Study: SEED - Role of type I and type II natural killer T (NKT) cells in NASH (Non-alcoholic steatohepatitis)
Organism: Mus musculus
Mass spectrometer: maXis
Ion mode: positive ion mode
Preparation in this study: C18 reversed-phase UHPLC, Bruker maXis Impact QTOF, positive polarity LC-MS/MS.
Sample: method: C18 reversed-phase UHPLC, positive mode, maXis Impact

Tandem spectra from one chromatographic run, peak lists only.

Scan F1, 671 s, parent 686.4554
| ProductMz | I(rel) |
| :-: | :-: |
| 87.0452 | 15.1 |
| 90.9775 | 16.2 |
| 200.1210 | 9.3 |
| 215.1440 | 13.4 |
| 226.9512 | 24.6 |
| 313.1962 | 14.8 |
| 380.2493 | 9.5 |
| 389.2540 | 10.1 |
| 438.2908 | 16.1 |
| 467.3114 | 15.8 |
| 496.3278 | 15.6 |
| 506.3322 | 11.3 |
| 667.4607 | 15.4 |
| 667.7903 | 14.2 |
| 668.1300 | 13.3 |
| 686.4532 | 100.0 |

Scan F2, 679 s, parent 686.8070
| ProductMz | I(rel) |
| :-: | :-: |
| 87.0464 | 6.6 |
| 117.0914 | 6.4 |
| 158.9633 | 7.3 |
| 226.9518 | 6.2 |
| 313.1966 | 3.8 |
| 351.2290 | 3.1 |
| 380.2488 | 4.7 |
| 389.2517 | 4.9 |
| 409.2661 | 5.9 |
| 438.2850 | 3.4 |
| 438.7916 | 5.8 |
| 447.2957 | 4.9 |
| 467.3081 | 5.4 |
| 496.8293 | 4.8 |
| 505.3403 | 4.9 |
| 554.3737 | 3.7 |
| 563.3799 | 5.1 |
| 621.4242 | 4.8 |
| 622.4263 | 3.2 |
| 667.4470 | 4.3 |
| 679.4614 | 6.5 |
| 686.8071 | 100.0 |

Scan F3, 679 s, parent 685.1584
| ProductMz | I(rel) |
| :-: | :-: |
| 117.0944 | 59.7 |
| 157.1214 | 46.9 |
| 158.9658 | 82.8 |
| 226.9504 | 81.0 |
| 233.1739 | 47.3 |
| 273.1863 | 47.8 |
| 313.1984 | 56.6 |
| 380.2490 | 62.0 |
| 389.2506 | 44.7 |
| 409.2708 | 62.8 |
| 409.7752 | 70.4 |
| 438.2897 | 96.9 |
| 438.7962 | 56.6 |
| 447.2930 | 100.0 |
| 467.3181 | 61.1 |
| 467.8103 | 82.8 |
| 496.3334 | 50.4 |
| 496.8301 | 48.2 |
| 525.3549 | 85.4 |
| 563.3849 | 65.5 |
| 621.4196 | 57.1 |
| 679.4665 | 74.3 |

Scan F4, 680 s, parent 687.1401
| ProductMz | I(rel) |
| :-: | :-: |
| 90.9792 | 2.6 |
| 117.0908 | 2.9 |
| 158.9651 | 4.8 |
| 226.9510 | 3.3 |
| 233.1716 | 2.8 |
| 313.1978 | 2.7 |
| 380.2458 | 3.5 |
| 380.7465 | 2.9 |
| 389.2509 | 5.7 |
| 409.2682 | 5.5 |
| 438.2880 | 5.2 |
| 447.2911 | 3.9 |
| 467.3069 | 3.3 |
| 467.8120 | 2.9 |
| 496.3374 | 3.4 |
| 505.3344 | 5.1 |
| 525.3526 | 2.9 |
| 563.3694 | 4.2 |
| 621.4207 | 5.6 |
| 679.4547 | 5.7 |
| 680.4646 | 2.7 |
| 687.1389 | 100.0 |

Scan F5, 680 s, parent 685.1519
| ProductMz | I(rel) |
| :-: | :-: |
| 87.0431 | 29.5 |
| 117.0912 | 49.6 |
| 157.1020 | 32.3 |
| 158.9641 | 64.2 |
| 175.0334 | 30.9 |
| 226.9487 | 100.0 |
| 313.1981 | 26.0 |
| 380.2440 | 67.5 |
| 389.2529 | 81.0 |
| 409.2690 | 52.8 |
| 409.7677 | 28.2 |
| 438.2865 | 39.8 |
| 438.7852 | 27.6 |
| 447.2964 | 55.6 |
| 467.3080 | 35.2 |
| 467.8063 | 26.3 |
| 496.3307 | 49.6 |
| 496.8373 | 26.0 |
| 505.3392 | 67.2 |
| 563.3785 | 55.3 |
| 621.4243 | 55.0 |
| 679.4669 | 81.6 |

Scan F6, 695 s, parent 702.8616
| ProductMz | I(rel) |
| :-: | :-: |
| 87.0443 | 5.7 |
| 90.9778 | 7.6 |
| 158.9629 | 25.9 |
| 226.9510 | 100.0 |
| 227.9554 | 9.2 |
| 230.9816 | 4.3 |
| 294.9416 | 5.3 |
| 355.0650 | 4.0 |
| 362.9261 | 12.5 |
| 438.2892 | 6.9 |
| 497.0191 | 4.2 |
| 699.9545 | 5.0 |

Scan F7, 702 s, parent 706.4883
| ProductMz | I(rel) |
| :-: | :-: |
| 90.9773 | 5.2 |
| 158.9628 | 6.8 |
| 175.1331 | 2.8 |
| 186.1231 | 2.8 |
| 226.9506 | 21.0 |
| 227.9535 | 3.2 |
| 351.2266 | 3.1 |
| 351.7250 | 2.6 |
| 380.2467 | 5.2 |
| 389.2505 | 3.7 |
| 409.2629 | 4.4 |
| 438.2857 | 3.6 |
| 447.2959 | 8.6 |
| 467.3064 | 4.1 |
| 496.8387 | 2.6 |
| 505.3368 | 3.4 |
| 525.3582 | 3.0 |
| 563.3830 | 2.8 |
| 621.4176 | 5.7 |
| 679.4601 | 3.9 |
| 687.4695 | 3.1 |
| 706.4855 | 100.0 |

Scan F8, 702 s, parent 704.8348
| ProductMz | I(rel) |
| :-: | :-: |
| 87.0438 | 5.0 |
| 90.9772 | 6.7 |
| 117.0923 | 7.0 |
| 158.9634 | 20.2 |
| 226.9510 | 100.0 |
| 227.9585 | 5.1 |
| 294.9366 | 12.9 |
| 331.2055 | 5.8 |
| 362.9240 | 11.2 |
| 389.2490 | 7.4 |
| 409.2667 | 9.8 |
| 430.9114 | 5.7 |
| 438.2882 | 7.9 |
| 447.2886 | 8.1 |
| 467.3106 | 5.6 |
| 496.3284 | 5.4 |
| 496.8311 | 5.7 |
| 505.3378 | 7.1 |
| 525.3476 | 5.2 |
| 554.3731 | 4.8 |
| 621.4154 | 6.4 |
| 679.4616 | 6.0 |

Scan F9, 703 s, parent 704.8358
| ProductMz | I(rel) |
| :-: | :-: |
| 90.9771 | 17.1 |
| 158.9642 | 40.7 |
| 226.9508 | 100.0 |
| 294.9380 | 8.1 |
| 298.9697 | 5.5 |
| 362.9276 | 13.6 |
| 371.2368 | 5.1 |
| 380.2448 | 10.2 |
| 389.2562 | 6.7 |
| 409.2699 | 7.0 |
| 430.9102 | 6.9 |
| 438.2875 | 7.9 |
| 438.7929 | 5.1 |
| 447.2897 | 10.5 |
| 467.3024 | 8.7 |
| 496.3292 | 14.8 |
| 505.3328 | 8.9 |
| 525.3574 | 7.6 |
| 525.8508 | 7.5 |
| 563.3792 | 7.8 |
| 621.4251 | 8.5 |
| 687.1592 | 5.3 |

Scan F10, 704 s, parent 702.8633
| ProductMz | I(rel) |
| :-: | :-: |
| 90.9775 | 13.1 |
| 117.0909 | 7.9 |
| 158.9636 | 25.0 |
| 226.9516 | 100.0 |
| 362.9255 | 9.7 |
| 371.2342 | 7.0 |
| 380.2477 | 8.6 |
| 409.2650 | 5.7 |
| 430.9098 | 7.8 |
| 438.2903 | 6.2 |
| 447.3006 | 8.5 |
| 467.3080 | 8.4 |
| 467.8090 | 6.0 |
| 496.3272 | 7.8 |
| 496.8340 | 7.7 |
| 505.3318 | 10.7 |
| 554.3718 | 6.4 |
| 563.3771 | 5.7 |
| 612.4076 | 6.2 |
| 679.4595 | 6.6 |
| 699.4579 | 9.2 |
| 699.9674 | 7.0 |

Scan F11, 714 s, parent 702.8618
| ProductMz | I(rel) |
| :-: | :-: |
| 90.9777 | 12.6 |
| 117.0913 | 10.6 |
| 158.9639 | 49.9 |
| 226.9507 | 100.0 |
| 227.9559 | 12.3 |
| 294.9367 | 7.6 |
| 362.9278 | 19.1 |
| 380.2431 | 13.3 |
| 409.2671 | 12.2 |
| 438.2833 | 7.8 |
| 438.7863 | 10.3 |
| 447.2910 | 7.8 |
| 467.3052 | 10.2 |
| 467.8109 | 8.5 |
| 496.3329 | 7.8 |
| 525.3482 | 10.7 |
| 525.8499 | 11.2 |
| 554.3643 | 8.6 |
| 563.3758 | 8.6 |
| 583.3961 | 8.4 |
| 621.4152 | 8.4 |
| 679.4647 | 19.4 |

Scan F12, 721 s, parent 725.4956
| ProductMz | I(rel) |
| :-: | :-: |
| 87.0446 | 7.4 |
| 158.9634 | 9.3 |
| 216.9215 | 4.9 |
| 226.9496 | 14.1 |
| 247.8265 | 5.5 |
| 342.2258 | 5.8 |
| 389.2549 | 5.2 |
| 409.2657 | 8.1 |
| 447.2923 | 7.3 |
| 467.3077 | 9.4 |
| 525.3618 | 4.8 |
| 679.4628 | 6.9 |
| 706.1507 | 8.0 |
| 706.4891 | 11.2 |
| 709.4670 | 4.8 |
| 725.4943 | 100.0 |

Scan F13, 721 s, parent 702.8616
| ProductMz | I(rel) |
| :-: | :-: |
| 90.9770 | 9.1 |
| 158.9632 | 37.9 |
| 186.1212 | 4.2 |
| 226.9104 | 4.7 |
| 226.9505 | 100.0 |
| 294.9356 | 8.7 |
| 298.9677 | 5.1 |
| 313.1961 | 5.2 |
| 355.0634 | 4.4 |
| 362.9279 | 16.1 |
| 380.2509 | 5.4 |
| 409.2706 | 6.4 |
| 430.9124 | 4.8 |
| 438.2883 | 10.6 |
| 467.8112 | 5.7 |
| 563.3845 | 3.9 |
| 699.4548 | 6.3 |

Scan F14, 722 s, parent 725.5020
| ProductMz | I(rel) |
| :-: | :-: |
| 87.0460 | 7.2 |
| 90.9764 | 4.2 |
| 157.0995 | 4.1 |
| 157.1230 | 6.1 |
| 158.9621 | 7.2 |
| 175.1312 | 4.5 |
| 226.9516 | 14.5 |
| 351.2266 | 4.8 |
| 371.2346 | 7.0 |
| 438.2897 | 9.6 |
| 438.7924 | 6.6 |
| 447.2909 | 12.0 |
| 467.3131 | 6.8 |
| 525.3563 | 5.1 |
| 621.4158 | 5.0 |
| 679.4600 | 4.5 |
| 706.1456 | 6.6 |
| 706.4825 | 9.7 |
| 706.8248 | 4.3 |
| 725.4992 | 100.0 |

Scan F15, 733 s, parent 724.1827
| ProductMz | I(rel) |
| :-: | :-: |
| 157.1206 | 49.3 |
| 186.1233 | 55.9 |
| 216.9232 | 78.1 |
| 226.9520 | 100.0 |
| 351.2298 | 99.3 |
| 371.2408 | 44.1 |
| 380.2519 | 59.6 |
| 389.2540 | 67.4 |
| 409.2731 | 41.5 |
| 409.7705 | 43.3 |
| 438.2884 | 49.3 |
| 438.7933 | 44.8 |
| 447.2990 | 76.7 |
| 467.3106 | 55.2 |
| 467.8129 | 47.0 |
| 496.3320 | 54.8 |
| 496.8326 | 45.6 |
| 505.3316 | 78.9 |
| 525.3643 | 52.2 |
| 525.8508 | 41.8 |
| 621.4255 | 49.3 |
| 679.4613 | 40.7 |
